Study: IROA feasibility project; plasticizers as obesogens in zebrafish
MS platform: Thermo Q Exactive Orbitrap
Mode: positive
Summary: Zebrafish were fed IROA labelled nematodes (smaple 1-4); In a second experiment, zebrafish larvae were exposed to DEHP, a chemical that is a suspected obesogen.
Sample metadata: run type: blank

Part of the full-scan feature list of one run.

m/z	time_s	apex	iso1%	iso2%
413.264	739	1.7e4	-	-
73.532	739	4.0e4	-	-
545.366	739	3.6e4	27	-
211.169	740	4.0e4	-	-
89.507	740	9.1e4	-	-
345.226	740	2.7e4	-	-
391.306	741	5.7e4	22	-
355.283	741	3.8e4	-	-
125.132	741	2.0e4	-	-
235.642	741	1.9e4	-	-
373.294	741	6.6e4	21	-
221.151	741	1.8e4	-	-
309.169	741	2.4e4	-	-
183.174	742	6.3e4	-	-
153.091	742	3.6e4	-	-
255.195	742	3.3e4	-	-
111.117	742	1.2e5	11	-
239.162	742	5.5e4	-	-
102.028	742	3.0e4	-	-
169.093	742	2.6e4	-	-
189.606	742	2.6e4	-	-
433.330	742	1.8e4	40	-
331.002	743	7.4e4	-	-
290.267	743	6.8e4	22	-
348.988	743	6.8e4	-	-
350.987	743	6.2e4	-	-
251.000	743	2.6e4	-	-
102.062	743	3.9e4	-	-
352.983	743	2.2e4	-	-
265.178	743	2.1e4	-	-
89.507	744	7.5e4	-	-
437.193	744	2.0e4	-	-
205.122	744	1.8e4	-	-
172.051	745	2.0e4	-	-
103.075	745	5.0e4	-	-
102.028	745	3.7e4	-	-
359.238	746	1.1e5	17	-
89.507	746	7.9e4	-	-
277.178	746	4.1e4	-	-
107.070	746	2.7e4	-	-
156.600	746	2.2e4	-	-
136.087	746	1.8e4	-	-
83.085	746	1.7e4	-	-
96.055	746	2.7e4	-	-
97.076	747	8.2e4	-	-
83.517	747	3.4e4	-	-
213.148	747	1.3e5	16	-
191.143	747	8.7e4	16	-
217.122	747	1.9e4	-	-
195.138	748	7.0e4	-	-
227.164	748	2.9e4	-	-
89.506	748	8.5e4	-	-
83.517	748	2.8e4	-	-
129.091	748	1.9e4	-	-
88.023	749	1.0e5	-	-
103.061	750	2.1e4	-	-
108.056	750	3.3e4	-	-
273.206	750	3.4e4	-	-
113.071	750	2.8e4	-	-
89.507	751	7.8e4	-	-
293.173	751	3.0e4	-	-
102.028	751	2.6e4	-	-
216.096	751	1.9e4	-	-
310.234	751	3.0e4	-	-
288.253	752	2.9e4	-	-
193.158	752	2.4e4	-	-
164.930	752	2.2e4	-	-
137.096	752	1.7e4	-	-
281.247	752	1.7e4	-	-
135.066	752	2.1e4	-	-
307.224	753	1.9e4	-	-
89.507	753	7.6e4	-	-
134.071	753	4.0e4	-	-
243.194	754	2.9e4	-	-
309.169	754	1.6e4	-	-
323.256	755	2.3e4	-	-
217.180	755	9.8e4	20	-
169.093	755	4.7e4	28	-
189.606	755	2.5e4	-	-
193.122	755	1.2e5	12	-
122.071	755	3.3e4	-	-
256.226	756	2.6e4	-	-
337.235	756	2.0e4	-	-
244.263	757	1.3e5	17	-
281.174	757	1.6e4	-	-
181.122	757	1.0e5	16	-
235.132	757	4.0e4	-	-
310.257	757	3.2e4	-	-
278.208	757	2.9e4	-	-
87.080	757	2.2e4	-	-
241.142	757	8.0e4	11	-
89.507	757	7.1e4	-	-
181.076	757	1.9e4	-	-
257.114	757	1.8e4	-	-
109.101	757	2.6e4	-	-
548.155	758	2.5e4	49	-
102.028	759	3.6e4	-	-
293.152	759	3.4e4	-	-
603.408	759	1.8e4	-	-
85.101	759	6.1e4	-	-
186.185	760	2.4e4	-	-
253.106	760	2.4e4	-	-
71.086	760	1.7e4	-	-
91.504	760	2.4e4	-	-
598.450	760	9.1e4	33	9
243.195	760	1.9e4	-	-
89.506	761	7.1e4	-	-
133.076	761	2.4e4	-	-
330.227	761	8.3e4	16	-
217.104	761	6.2e4	17	-
267.195	761	3.4e4	-	-
581.423	761	2.4e4	-	-
335.183	761	5.3e4	-	-
239.127	761	5.1e4	-	-
111.055	761	3.3e4	-	-
225.111	761	2.7e4	-	-
82.537	762	1.3e5	-	-
288.289	762	7.8e4	19	-
89.507	762	6.7e4	-	-
195.138	763	2.6e4	-	-
84.044	763	4.3e4	-	-
111.091	763	2.4e4	-	-
299.257	763	7.9e4	21	-
339.250	763	3.9e4	-	-
317.268	763	3.8e4	-	-
107.060	763	1.6e4	-	-
219.195	763	1.1e5	11	-
236.222	763	6.4e4	10	-
281.247	763	3.5e4	21	-
241.178	763	2.5e4	-	-
311.185	763	2.0e4	-	-
290.209	764	2.7e4	-	-
268.227	764	1.7e4	-	-
82.537	765	1.2e5	-	-
89.506	765	6.8e4	-	-
244.226	765	3.5e4	20	-
200.237	765	3.7e4	-	-
102.055	765	2.2e4	-	-
249.147	765	2.2e4	-	-
186.185	765	5.0e4	-	-
102.028	766	2.9e4	-	-
397.112	766	2.3e4	-	-
196.591	766	7.7e4	21	-
221.117	766	3.4e4	-	-
374.164	766	3.1e4	-	-
228.611	766	1.9e4	-	-
200.109	766	1.8e4	23	-
339.152	766	5.2e4	20	-
187.585	766	3.9e4	-	-
239.127	766	2.5e4	-	-
101.023	766	2.5e4	-	-
277.178	766	2.0e4	-	-
225.148	767	8.2e4	14	-
460.270	767	4.6e4	30	-
233.210	767	3.6e4	-	-
73.532	767	2.7e4	-	-
198.185	767	1.7e4	-	-
415.212	767	1.0e5	31	-
432.237	767	6.1e4	27	-
453.165	767	6.0e4	26	-
446.254	767	2.4e4	37	-
241.215	767	2.4e4	-	-
119.086	767	1.9e4	-	-
197.153	767	5.3e4	14	-
263.237	767	2.1e4	-	-
171.138	768	1.3e5	12	-
153.127	768	7.3e4	12	-
339.250	768	6.7e4	23	-
334.294	768	3.8e4	-	-
219.138	768	3.4e4	-	-
265.179	768	2.0e4	-	-
197.537	768	1.0e5	28	-
315.092	768	6.0e4	29	-
353.049	768	3.9e4	26	30
224.063	768	2.5e4	-	-
225.059	768	1.7e4	-	-
218.049	768	1.7e4	-	-
198.535	768	1.6e4	-	-
219.175	769	1.2e5	15	-
102.008	769	2.3e4	-	-
186.128	769	1.7e4	-	-
89.506	769	6.7e4	-	-
235.132	769	3.2e4	-	-
183.174	770	4.7e4	15	-
299.185	770	2.0e4	-	-
239.164	771	1.7e4	-	-
158.096	771	1.8e4	-	-
353.143	772	4.6e4	-	-
249.182	772	1.3e5	14	-
244.226	772	4.1e4	-	-
84.058	772	1.9e4	-	-
457.203	772	1.7e4	-	-
102.028	773	2.5e4	-	-
200.201	773	1.2e5	14	-
249.109	773	1.0e5	12	-
227.164	773	9.3e4	18	-
205.158	773	4.1e4	-	-
209.153	773	4.1e4	-	-
338.289	773	3.9e4	-	-
155.106	773	3.5e4	-	-
